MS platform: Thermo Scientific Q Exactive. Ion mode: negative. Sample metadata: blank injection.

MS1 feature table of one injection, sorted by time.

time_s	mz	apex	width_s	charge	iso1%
89	221.994	2.6e4	43	-	-
89	258.975	9.2e4	40	-	-
89	279.961	3.0e4	42	-	-
91	280.957	8.3e4	40	-	-
91	302.965	2.1e4	35	-	-
91	379.909	2.7e4	44	-	-
93	257.015	3.3e4	41	-	-
94	338.895	3.5e4	41	-	-
95	198.991	2.7e4	38	-	-
96	240.005	2.5e4	38	-	-
97	278.929	3.7e4	30	-	-
97	221.031	4.4e4	66	-	-
97	158.970	3.1e4	33	-	-
97	204.913	2.8e4	31	-	-
98	199.954	4.7e4	42	-	-
98	220.936	4.2e4	36	-	-
98	137.010	3.3e4	55	-	-
98	178.984	2.5e4	40	-	-
98	224.999	2.4e4	28	-	-
99	184.968	4.0e4	24	-	-
99	136.015	3.4e4	64	-	-
99	155.947	2.7e4	44	-	-
99	196.984	2.1e4	27	-	-
99	398.873	2.1e4	18	-	-
99	222.991	9.3e4	48	-	-
99	202.999	5.1e4	26	-	-
99	218.976	4.9e4	30	-	-
100	156.921	2.5e4	36	-	-
100	216.854	2.4e4	44	-	-
100	277.931	6.2e4	41	-	-
100	197.994	3.8e4	28	-	-
100	178.963	2.9e4	16	-	-
100	237.952	2.8e4	43	-	-
101	232.979	1.7e5	45	-	-
101	300.968	1.6e5	42	-	-
101	254.961	1.3e5	40	-	-
101	340.924	1.2e5	38	1	23
101	173.957	1.1e5	47	1	14
101	80.917	1.0e5	73	-	-
101	232.925	9.4e4	44	-	-
101	79.957	8.9e4	35	-	-
101	275.935	8.7e4	41	-	-
101	298.913	7.8e4	36	-	-
101	174.955	7.4e4	44	-	-
101	114.936	6.0e4	49	-	-
101	196.903	5.4e4	63	-	-
101	358.880	4.8e4	34	-	-
101	137.987	4.7e4	75	-	-
101	259.920	4.6e4	35	-	-
101	273.883	4.4e4	36	-	-
101	140.919	4.1e4	30	-	-
101	304.994	3.9e4	42	-	-
101	228.932	3.4e4	23	-	-
101	166.957	2.6e4	22	-	-
101	382.971	2.6e4	35	-	-
101	440.871	2.5e4	42	-	-
101	260.918	2.5e4	38	-	-
101	112.955	2.5e4	37	-	-
101	256.961	2.4e4	27	-	-
101	100.010	2.3e4	38	-	-
101	204.970	1.2e5	37	-	-
101	162.960	1.1e5	36	-	-
101	159.009	9.3e4	34	-	-
101	188.939	8.7e4	34	-	-
101	78.919	8.0e4	75	-	-
101	192.911	7.3e4	45	-	-
101	257.925	7.1e4	37	-	-
101	335.902	7.1e4	39	-	-
101	118.927	7.0e4	68	-	-
101	201.020	6.2e4	40	-	-
101	111.947	5.9e4	26	-	-
101	299.972	5.6e4	30	-	-
101	246.981	5.4e4	34	-	-
101	418.902	5.2e4	35	1	29
101	121.004	5.2e4	48	-	-
101	278.997	5.1e4	32	-	-
101	380.905	4.8e4	48	-	-
101	322.950	4.4e4	34	-	-
101	358.936	4.1e4	37	-	-
101	336.953	3.9e4	33	-	-
101	316.880	3.9e4	42	-	-
101	360.935	3.9e4	34	-	-
101	142.917	3.5e4	67	-	-
101	414.876	3.5e4	35	-	-
101	158.036	3.3e4	14	-	-
101	378.945	3.1e4	38	-	-
101	168.057	2.6e4	47	-	-
101	314.929	2.5e4	41	-	-
101	274.880	2.4e4	30	-	-
101	262.983	2.3e4	24	-	-
101	297.917	2.3e4	25	-	-
101	265.038	2.3e4	40	-	-
101	95.976	2.2e4	49	-	-
102	186.103	1.4e5	63	1	12
102	301.967	3.0e4	38	-	-
102	106.049	2.1e4	6	-	-
102	101.981	1.2e5	25	-	-
102	357.938	3.6e4	16	-	-
102	145.971	3.4e4	24	-	-
102	417.905	3.0e4	22	-	-
102	303.997	2.5e4	35	-	-
103	74.024	7.4e4	19	-	-
103	339.928	7.0e4	31	-	-
103	278.000	6.2e4	37	-	-
103	313.931	3.9e4	14	-	-
103	207.945	2.7e4	12	-	-
103	183.984	2.6e4	24	-	-
103	161.914	2.6e4	4	-	-
103	330.032	2.2e4	7	-	-
104	114.926	1.6e5	8	-	-
104	116.924	4.9e4	3	-	-
104	220.082	2.6e4	33	-	-
104	108.022	2.5e4	5	-	-
104	136.040	5.4e4	37	-	-
104	434.007	2.2e4	8	-	-
105	208.082	4.8e4	37	-	-
105	167.038	2.3e4	7	-	-
105	132.868	3.7e4	20	-	-
106	149.036	2.2e4	10	-	-
106	242.103	2.1e4	51	-	-
106	115.015	3.9e4	36	-	-
106	136.026	2.9e4	43	-	-
106	270.942	2.1e4	28	-	-
106	222.098	7.6e4	41	-	-
106	112.040	6.5e4	37	-	-
106	116.072	6.2e4	20	-	-
106	166.072	3.3e4	16	-	-
106	130.051	3.2e4	35	-	-
106	158.082	2.4e4	10	-	-
106	96.985	2.2e4	35	-	-
106	125.900	2.1e4	4	-	-
107	130.059	2.6e4	22	-	-
107	134.865	2.5e4	9	-	-
107	153.067	2.3e4	11	-	-
107	205.160	2.2e4	6	-	-
108	156.912	3.6e4	34	-	-
108	111.020	1.5e5	38	-	-
108	130.087	1.1e5	34	-	-
108	134.097	2.7e4	16	-	-
108	206.942	9.0e4	39	-	-
108	149.047	2.9e4	12	-	-
109	88.004	1.3e5	39	-	-
109	99.009	1.1e5	38	-	-
109	234.098	6.4e4	39	-	-
109	180.010	2.3e4	14	-	-
109	736.138	1.3e5	9	1	59
109	177.040	2.9e4	21	-	-
110	72.993	1.2e5	41	-	-
110	113.024	9.7e4	38	-	-
110	102.056	5.7e4	23	-	-
110	141.031	5.2e4	36	-	-
110	124.004	4.9e4	37	-	-
110	91.030	4.4e4	11	-	-
110	146.046	4.1e4	22	-	-
110	145.051	3.3e4	13	-	-
110	94.972	1.5e5	28	-	-
110	95.952	8.5e4	34	-	-
110	118.993	3.0e4	11	-	-
110	120.987	2.5e4	26	-	-
111	149.024	3.9e4	37	-	-
111	147.020	3.0e4	18	-	-
111	108.022	2.6e4	6	-	-
111	112.999	9.6e4	34	-	-
111	738.142	2.7e4	5	-	-
111	167.046	2.5e4	22	-	-
111	169.123	2.2e4	5	-	-
112	145.087	4.2e4	36	-	-
112	121.072	2.6e4	31	-	-
112	205.054	2.4e4	8	-	-
113	88.040	3.7e4	22	-	-
113	114.056	2.6e4	14	-	-
113	178.963	2.2e4	5	-	-
113	97.029	3.6e4	36	-	-
113	82.954	3.5e4	7	-	-
113	145.050	3.4e4	4	-	-
113	158.956	6.0e4	38	-	-
113	677.433	2.9e4	7	-	-
114	116.043	4.4e4	36	-	-
114	127.015	3.9e4	37	-	-
114	218.067	3.1e4	33	-	-
114	298.943	2.7e4	7	-	-
114	163.040	2.7e4	13	-	-
114	125.950	2.4e4	5	-	-
114	188.032	3.3e4	36	-	-
114	143.035	2.4e4	15	-	-
114	112.004	8.0e4	37	-	-
114	140.035	3.5e4	36	-	-
114	102.950	2.4e4	5	-	-
115	227.990	6.0e4	8	-	-
115	307.195	5.6e4	9	-	-
115	316.017	4.4e4	6	-	-
115	123.009	3.0e4	36	-	-
115	135.031	2.8e4	43	-	-
115	169.051	2.4e4	12	-	-
115	434.006	2.3e4	2	-	-
115	111.045	3.3e4	37	-	-
115	180.030	3.2e4	39	-	-
115	145.051	3.1e4	3	-	-
115	223.028	2.5e4	18	-	-
115	150.948	2.4e4	2	-	-
115	143.046	2.3e4	9	-	-
115	116.923	3.7e4	7	-	-
115	221.067	3.0e4	19	-	-
115	344.978	2.6e4	4	-	-
116	421.226	7.3e4	8	-	-
116	321.210	5.4e4	9	-	-
116	491.284	3.9e4	7	-	-
116	665.355	2.7e4	7	-	-
116	332.174	1.2e5	9	-	-
116	337.205	8.5e4	8	-	-
116	439.113	6.2e4	8	-	-
116	465.304	5.1e4	9	-	-
116	421.203	4.5e4	7	-	-
116	188.986	3.7e4	6	-	-
116	294.982	3.5e4	8	-	-
116	213.015	2.9e4	21	-	-
117	187.007	5.8e4	6	-	-
117	139.944	5.3e4	8	-	-
117	85.004	2.4e4	2	-	-
117	332.675	6.0e4	7	-	-
117	294.183	5.5e4	7	-	-
117	160.954	5.1e4	38	-	-
117	403.195	2.6e4	5	-	-
117	218.986	2.6e4	2	-	-
117	297.243	2.1e4	3	-	-
117	327.190	1.1e5	7	-	-
117	117.004	9.6e4	36	-	-
117	409.166	7.5e4	9	-	-
117	279.163	6.2e4	9	-	-
117	353.215	4.7e4	8	-	-
117	139.023	3.1e4	40	-	-
117	383.143	2.8e4	5	-	-
117	351.220	2.8e4	5	-	-
117	100.991	2.6e4	21	-	-
117	137.027	2.4e4	3	-	-
117	122.993	2.3e4	6	-	-
118	353.200	1.1e5	8	-	-
118	87.020	9.0e4	40	-	-
118	118.030	8.3e4	39	-	-
118	513.165	7.1e4	8	-	-
118	341.206	6.1e4	8	-	-
118	381.231	4.3e4	8	-	-
118	232.082	3.6e4	37	-	-
118	342.199	3.3e4	7	-	-
118	119.077	3.2e4	36	-	-
118	163.040	2.8e4	3	-	-
118	153.030	2.3e4	17	-	-
118	401.200	8.0e4	8	1	24
118	259.118	4.5e4	7	-	-
118	387.185	1.2e5	8	1	28
118	178.072	7.6e4	38	-	-
118	407.187	7.1e4	8	-	-
118	423.182	4.5e4	10	-	-
118	115.051	3.3e4	2	-	-
118	114.056	2.7e4	6	-	-
119	119.976	1.3e5	62	-	-
119	417.210	1.3e5	7	1	27
119	485.133	1.2e5	7	1	27
119	373.169	1.0e5	8	-	-
119	393.172	6.2e4	8	-	-
119	279.127	5.1e4	6	-	-
119	535.283	4.0e4	9	-	-
119	212.979	3.3e4	8	-	-
119	354.203	2.4e4	4	-	-
119	499.149	1.3e5	7	1	26
119	145.051	6.9e4	4	-	-
119	168.989	5.6e4	6	-	-
119	316.140	4.7e4	7	-	-
119	98.918	4.1e4	4	-	-
119	397.226	7.1e4	7	-	-
119	209.085	5.5e4	7	-	-
119	118.993	3.3e4	26	-	-
119	263.128	3.3e4	6	-	-
119	369.127	2.4e4	4	-	-
120	183.004	1.0e5	30	-	-
120	249.149	5.1e4	6	-	-
120	183.010	4.3e4	8	-	-
120	359.154	4.0e4	5	-	-
120	471.118	3.8e4	7	-	-
120	155.083	3.8e4	35	-	-
120	441.252	3.1e4	6	-	-
120	177.103	2.4e4	12	-	-
120	197.994	2.3e4	16	-	-
120	391.252	8.1e4	7	-	-
120	323.168	7.2e4	8	-	-
120	126.056	6.8e4	36	-	-
120	337.184	5.6e4	7	-	-
120	276.029	4.4e4	45	-	-
120	284.113	4.1e4	6	-	-
120	285.134	3.2e4	11	-	-
120	156.067	2.9e4	38	-	-
120	165.056	2.2e4	6	-	-
120	395.150	8.4e4	8	-	-
120	308.002	4.8e4	17	-	-
120	162.982	3.5e4	7	-	-
120	381.135	2.9e4	6	-	-
120	237.952	2.3e4	4	-	-
120	150.020	2.3e4	4	-	-
121	363.221	9.0e4	7	1	22
121	335.189	7.4e4	6	-	-
121	138.013	4.9e4	35	-	-
121	281.142	3.2e4	4	-	-
121	122.976	2.8e4	57	-	-
121	391.288	2.7e4	16	-	-
121	182.009	5.8e4	8	-	-
121	295.137	3.2e4	7	-	-
121	125.097	3.1e4	33	-	-
121	214.967	3.0e4	7	-	-
121	241.144	2.3e4	2	-	-
121	434.006	2.3e4	8	-	-
121	140.986	2.2e4	5	-	-
122	95.010	4.0e4	15	-	-
122	148.040	2.9e4	36	-	-
122	303.200	2.8e4	5	-	-
122	307.158	7.4e4	6	-	-
122	309.153	6.9e4	7	-	-
122	111.009	6.4e4	40	-	-
122	653.301	3.0e4	7	-	-
122	169.123	2.7e4	12	-	-
122	134.072	2.6e4	2	-	-
122	234.158	2.3e4	3	-	-
123	215.959	4.8e4	7	-	-
123	230.024	3.8e4	52	-	-
123	299.971	2.8e4	9	-	-
123	332.675	2.7e4	5	-	-
123	223.028	2.7e4	12	-	-
123	130.095	2.7e4	25	-	-
123	143.035	2.6e4	14	-	-
123	100.991	2.2e4	6	-	-
123	189.030	3.1e4	37	-	-
123	169.051	2.9e4	13	-	-
123	246.981	2.4e4	2	-	-
124	275.169	7.6e4	7	-	-
124	257.176	3.0e4	7	-	-
124	163.040	2.5e4	5	-	-
124	122.036	5.8e4	24	-	-
124	135.945	2.5e4	7	-	-
124	177.040	2.2e4	6	-	-
125	188.905	1.3e5	17	-	-
125	145.051	6.1e4	4	-	-
125	119.061	4.9e4	44	-	-
125	108.021	3.9e4	10	-	-
125	146.072	2.7e4	3	-	-
125	236.096	8.8e4	6	-	-
125	221.067	2.6e4	3	-	-
125	418.902	2.5e4	16	-	-
125	253.144	3.0e4	12	-	-
125	192.041	2.9e4	41	-	-
126	120.035	3.9e4	38	-	-
126	183.066	2.3e4	5	-	-
126	249.153	8.7e4	6	-	-
126	126.020	4.0e4	36	-	-
126	327.164	2.5e4	4	-	-
126	214.072	2.4e4	7	-	-
126	358.936	2.2e4	5	-	-
127	162.894	7.2e4	6	-	-
127	224.894	5.0e4	6	-	-
127	109.030	2.2e4	3	-	-
127	229.144	2.2e4	7	-	-
127	160.897	7.4e4	6	-	-
127	169.014	3.4e4	5	-	-
127	92.928	2.5e4	6	-	-
128	164.891	2.2e4	4	-	-
128	118.904	1.4e5	6	-	-
128	222.897	5.9e4	5	-	-
128	120.901	4.4e4	6	-	-
128	119.025	3.1e4	13	-	-
128	220.936	3.0e4	11	-	-
128	182.092	2.4e4	7	-	-
128	116.907	1.4e5	6	-	-
128	130.957	2.2e4	3	-	-
129	95.010	4.3e4	9	-	-
129	157.976	2.6e4	2	-	-
129	280.061	2.3e4	3	-	-
130	279.160	2.8e4	5	-	-
130	205.134	2.7e4	7	-	-
130	180.067	2.3e4	12	-	-
130	239.129	1.5e5	7	-	-
130	262.095	6.5e4	5	2	36
130	493.499	4.6e4	7	-	-
130	511.182	3.9e4	5	-	-
130	132.045	3.7e4	38	-	-
130	559.167	3.4e4	5	-	-
130	112.947	3.3e4	9	-	-
130	146.072	2.8e4	5	-	-
130	253.040	2.2e4	7	-	-
130	121.041	2.2e4	8	-	-
130	267.072	2.2e4	6	-	-
130	451.452	5.2e4	7	1	35
130	123.989	5.1e4	17	-	-
130	555.220	4.2e4	5	-	-
130	115.051	2.4e4	14	-	-
130	152.986	2.4e4	4	-	-
130	140.986	2.4e4	7	-	-
130	407.389	2.2e4	2	-	-
131	93.009	5.4e4	17	-	-
131	150.067	5.1e4	15	-	-
131	195.139	4.6e4	10	-	-
131	144.057	3.6e4	12	-	-
131	184.001	3.6e4	5	-	-
